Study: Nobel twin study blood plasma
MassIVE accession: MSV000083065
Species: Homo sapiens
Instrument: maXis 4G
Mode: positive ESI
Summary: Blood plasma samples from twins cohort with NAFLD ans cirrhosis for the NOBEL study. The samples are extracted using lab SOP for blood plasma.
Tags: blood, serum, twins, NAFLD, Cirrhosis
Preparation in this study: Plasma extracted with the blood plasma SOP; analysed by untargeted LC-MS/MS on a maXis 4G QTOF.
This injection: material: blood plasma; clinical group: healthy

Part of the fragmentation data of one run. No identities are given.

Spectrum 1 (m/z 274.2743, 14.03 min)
m/z 80.9469 1604; 82.9448 1065; 88.0781 1493; 119.0877 514; 135.0097 612; 135.9730 453; 136.0431 502; 143.0597 441; 149.0704 673; 173.9746 404; 186.0893 404; 188.0805 331; 269.8455 465; 274.2765 10000

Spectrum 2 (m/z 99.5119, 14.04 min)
m/z 83.9980 2081; 88.0054 5605; 93.0012 2196; 97.0087 10000

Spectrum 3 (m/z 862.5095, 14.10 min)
m/z 80.9497 3679; 86.0959 2406; 146.9829 6982; 180.0341 1981; 184.0764 6274; 305.9842 2878; 329.3250 1934; 543.5041 2311; 574.2404 2406; 599.5091 3821; 619.4590 2358; 621.4901 9058; 622.5155 3821; 639.4946 3350; 666.4854 4199; 686.3705 1981; 725.5507 2452; 726.5557 3113; 746.4756 3916; 751.5784 4341; 802.5313 3113; 804.5475 10000; 805.5740 3916; 858.6044 2642; 860.4669 3208; 860.5400 2075; 860.5896 2170; 862.5151 9766

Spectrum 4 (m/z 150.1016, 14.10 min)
m/z 110.0624 2982; 110.0714 3685; 116.9713 6669; 118.9655 1755; 121.0605 2280; 130.9493 2280; 136.0916 2368; 150.0996 10000

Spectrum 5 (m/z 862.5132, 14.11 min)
m/z 86.0956 1949; 146.9822 7168; 152.1488 1195; 168.8952 1541; 184.0759 2170; 242.0153 1163; 259.1671 1195; 306.1439 1226; 426.8006 1226; 459.2449 1226; 597.4902 1195; 599.5051 1572; 621.4840 6826; 692.4880 1163; 743.4758 1257; 744.5760 1698; 745.4582 1981; 746.4565 1510; 790.5594 2170; 794.6326 1321; 802.5286 2390; 803.5372 1195; 804.5528 7832; 805.5584 2139; 847.4326 1666; 858.6185 2264; 860.4926 1981; 862.5102 10000

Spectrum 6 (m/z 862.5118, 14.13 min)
m/z 83.0903 1216; 117.0897 1367; 146.9817 10000; 184.0713 2644; 257.9009 1216; 324.1410 1307; 364.7771 1246; 599.4957 1642; 600.5051 2036; 619.4674 2189; 620.4777 1581; 621.4800 4104; 622.5065 2644; 627.5219 1459; 644.1700 1459; 666.4877 2888; 745.4828 1824; 746.4858 1367; 768.5359 1489; 790.5424 1793; 803.5338 2128; 804.5612 3647; 805.5532 1854; 812.5239 1428; 858.5945 1581; 860.4921 1732; 860.6117 1307; 862.5099 9482

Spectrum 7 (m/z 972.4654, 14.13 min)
m/z 146.9812 3318; 171.0410 679; 184.0711 1311; 214.0200 711; 224.9534 616; 264.2762 2023; 599.5032 1548; 619.4700 1090; 621.4923 2922; 622.4936 2671; 690.6202 695; 726.5743 616; 745.4694 790; 746.4791 837; 751.5701 1058; 778.5440 1011; 779.3446 632; 794.5213 1153; 802.5255 1500; 803.5369 1722; 804.5455 10000; 805.5526 1801; 805.6525 663; 806.5688 1927; 818.5856 790; 828.5674 1169; 888.4923 774; 968.6851 869

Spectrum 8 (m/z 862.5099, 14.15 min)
m/z 104.1070 1188; 124.9992 1565; 146.9808 8027; 184.0740 3159; 207.2080 1333; 305.9729 1218; 355.0820 1276; 359.0882 1362; 599.5001 2319; 600.5305 1392; 619.4479 1188; 620.4742 2522; 621.4845 7393; 623.4794 1855; 666.4619 1160; 725.5586 2581; 743.4805 1942; 745.4802 3535; 746.4779 1797; 802.5356 1421; 804.5383 5449; 805.5519 1276; 806.5557 1942; 812.0481 1246; 859.7722 1681; 860.1971 1652; 860.4864 2522; 862.5056 10000

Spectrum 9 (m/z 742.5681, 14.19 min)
m/z 86.0976 1108; 124.9996 795; 137.1323 540; 146.9824 682; 151.0741 554; 163.9989 767; 167.0022 597; 170.0295 710; 170.0596 696; 184.0731 10000; 185.0752 867; 239.1344 554; 279.2671 852; 314.2811 696; 320.0921 511; 353.0960 568; 371.1014 526; 373.2022 1151; 433.2976 554; 480.3099 668; 480.3381 511; 560.5256 810; 574.9754 568; 601.5142 1505; 603.5326 668; 739.5303 696; 740.3907 753; 740.5393 724

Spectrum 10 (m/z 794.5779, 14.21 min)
m/z 81.0697 215; 86.0948 493; 93.0723 239; 120.9648 205; 124.9973 444; 146.9817 673; 166.0631 512; 167.9787 351; 184.0740 10000; 185.0740 556; 211.0311 273; 225.0533 210; 307.0536 220; 311.2419 234; 542.4803 220; 559.5139 395; 607.4435 264; 607.4746 415; 612.5124 283; 651.5310 1215; 652.5415 381; 657.5316 381; 725.5609 215; 790.5455 1039; 791.5751 903; 792.4965 298; 792.5641 615; 794.5665 2196

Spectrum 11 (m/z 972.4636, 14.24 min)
m/z 102.0953 1326; 156.0690 1060; 167.9772 1591; 209.0760 1711; 212.0585 1108; 264.2726 2698; 309.1395 1157; 337.1153 1205; 559.5131 2410; 568.5123 2578; 599.5096 1759; 600.5125 1326; 619.4760 1638; 621.4805 4167; 630.6144 2313; 743.4674 2120; 745.4691 1445; 751.5736 1060; 802.5261 1229; 803.5422 1687; 803.5797 1108; 804.4493 1036; 804.5582 10000; 805.5564 3784; 806.5613 2820; 807.5731 1663; 954.7305 1277; 968.6958 1085

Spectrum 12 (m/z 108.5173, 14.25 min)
m/z 108.0568 2235; 108.0804 10000

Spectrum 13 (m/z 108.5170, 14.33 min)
m/z 80.9379 3723; 95.0625 10000

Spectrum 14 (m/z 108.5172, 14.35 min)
m/z 75.9361 8857; 108.5191 10000

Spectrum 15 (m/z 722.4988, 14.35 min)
m/z 327.0771 317; 361.2763 256; 383.1415 429; 439.2046 428; 495.2663 955; 496.2634 208; 551.3289 585; 607.3903 274; 663.4550 1174; 664.4611 445; 685.4360 10000; 686.4385 3159; 687.4421 276

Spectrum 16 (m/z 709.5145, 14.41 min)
m/z 143.0034 418; 147.1245 408; 184.0729 1377; 185.0712 724; 251.0523 541; 327.0736 3643; 328.0775 735; 383.1393 4817; 383.1973 480; 384.1522 1377; 439.2023 4868; 440.2125 1112; 449.4445 428; 495.2181 1194; 495.2650 9165; 496.2710 3408; 551.3290 5674; 552.3298 3123; 607.3951 4163; 608.3983 1133; 609.3956 653; 663.4514 10000; 664.4549 4214; 665.4579 2142; 687.4703 786; 706.1415 449; 706.8356 480; 709.5157 2030

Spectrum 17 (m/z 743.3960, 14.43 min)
m/z 80.9492 401; 83.0593 1273; 85.0752 280; 87.0543 285; 124.9980 351; 164.0080 211; 184.0739 2242; 601.5181 277; 663.4472 214; 685.4372 10000; 686.4400 3474; 687.4416 933; 741.5333 283; 743.3945 738

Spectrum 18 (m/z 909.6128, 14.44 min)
m/z 86.0963 412; 99.0791 353; 124.0865 7803; 125.0945 375; 148.0868 390; 184.0728 691; 206.1397 573; 243.0807 360; 243.1200 441; 244.1361 654; 245.0987 948; 246.1380 500; 246.2428 823; 247.1659 10000; 248.1660 1581; 249.0805 382; 295.0636 338; 305.9813 603; 588.7729 338; 666.5002 382; 685.4313 3037; 686.4274 537; 743.4163 471; 772.4919 529; 778.5413 493; 794.5135 625; 865.3312 375; 866.3062 397

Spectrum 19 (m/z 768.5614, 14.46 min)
m/z 86.0948 421; 101.0707 8647; 102.0730 1017; 103.0764 217; 109.0772 432; 110.0699 1798; 111.0745 246; 120.9662 284; 125.0001 739; 146.9827 241; 166.0602 206; 184.0737 10000; 185.0766 313; 627.5313 200; 631.5150 365; 764.5523 383; 765.5616 580; 766.5355 331

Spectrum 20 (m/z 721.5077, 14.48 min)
m/z 107.0839 296; 133.0991 247; 135.1136 255; 184.0737 862; 216.9234 259; 279.2689 533; 327.0814 289; 361.2713 1114; 362.2792 274; 364.2604 255; 383.1417 383; 439.1995 578; 495.2651 862; 520.5020 255; 542.4917 1605; 543.4948 360; 543.5264 319; 551.3182 352; 585.5215 611; 607.3848 263; 663.4573 555; 664.4614 570; 666.4860 450; 667.4858 341; 685.4387 10000; 686.4364 1598; 718.5512 409; 721.5005 840

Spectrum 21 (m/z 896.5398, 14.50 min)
m/z 86.0952 1479; 146.9816 2133; 184.0750 1251; 230.1323 544; 230.2454 1328; 234.1410 642; 256.8211 566; 305.9887 609; 478.3303 990; 538.0323 598; 573.4879 533; 595.4900 696; 645.4818 5269; 646.4876 3525; 725.5787 1284; 769.4767 2209; 770.4808 1208; 771.4877 685; 773.5247 1044; 778.5369 1556; 828.5496 10000; 829.5563 5410; 830.5585 1512; 832.5943 685; 876.4149 598; 893.5393 522; 894.4710 751; 896.5502 2100

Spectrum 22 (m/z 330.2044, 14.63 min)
m/z 124.0859 5908; 125.0867 481; 148.0881 1663; 165.1146 2595; 166.0974 418; 174.0350 439; 182.0155 460; 184.8616 544; 189.8543 387; 190.0938 649; 192.8589 335; 202.8745 397; 207.1256 10000; 208.1291 900; 218.8667 910; 230.1423 377; 231.1246 690; 248.8746 345; 258.8723 418; 264.8987 377; 268.8754 627; 272.1502 649; 273.0673 408; 286.8947 732; 308.8712 345; 308.8961 607; 328.3203 429; 330.2042 963

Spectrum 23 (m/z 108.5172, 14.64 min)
m/z 75.9490 1185; 78.9993 926; 83.9973 1148; 87.0019 889; 88.0033 10000; 89.0024 1260; 97.0102 6147; 97.9486 630; 98.0141 4297; 101.0184 741; 106.0150 7632

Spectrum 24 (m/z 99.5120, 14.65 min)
m/z 78.9986 2018; 79.9970 637; 84.9947 217; 88.0038 7900; 89.0015 1443; 93.0013 269; 97.0095 10000; 98.0058 1724

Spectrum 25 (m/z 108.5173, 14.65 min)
m/z 75.9439 1292; 77.9965 1051; 78.9979 1892; 84.9922 1292; 87.0012 421; 88.0033 7417; 90.0008 421; 96.0207 1411; 97.0092 10000; 98.0131 9189; 106.0133 3303

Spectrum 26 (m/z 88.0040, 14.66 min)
m/z 76.9344 1667; 77.9973 2803; 78.9967 5154; 83.9964 7050; 86.0064 4699; 88.0023 10000

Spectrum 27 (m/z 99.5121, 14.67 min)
m/z 78.9980 1247; 79.9973 209; 83.9971 612; 87.0038 328; 88.0037 6260; 89.0017 1011; 96.0079 304; 97.0091 10000; 98.0058 1560

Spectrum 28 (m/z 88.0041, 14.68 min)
m/z 77.9977 10000; 78.9982 4887; 85.0062 7779; 86.0083 5335

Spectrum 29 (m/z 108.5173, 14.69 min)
m/z 77.0085 529; 77.9392 406; 77.9997 984; 81.9375 369; 82.0127 492; 82.9958 541; 85.0031 418; 86.0063 1660; 86.0964 480; 87.0035 10000; 88.0032 566; 89.9392 468; 95.0145 738; 96.0083 5562; 96.0310 738; 97.0035 652; 98.0129 5166; 99.0157 873; 100.0138 480; 104.0168 615; 105.0163 1464; 105.0385 455; 106.0156 1512

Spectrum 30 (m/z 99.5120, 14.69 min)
m/z 77.9984 1159; 78.9973 2639; 82.9974 431; 83.9957 331; 84.9961 552; 87.0048 1247; 88.0042 9468; 89.0002 1821; 90.9483 287; 96.0087 2947; 97.0099 10000; 97.1259 298; 98.0043 2384
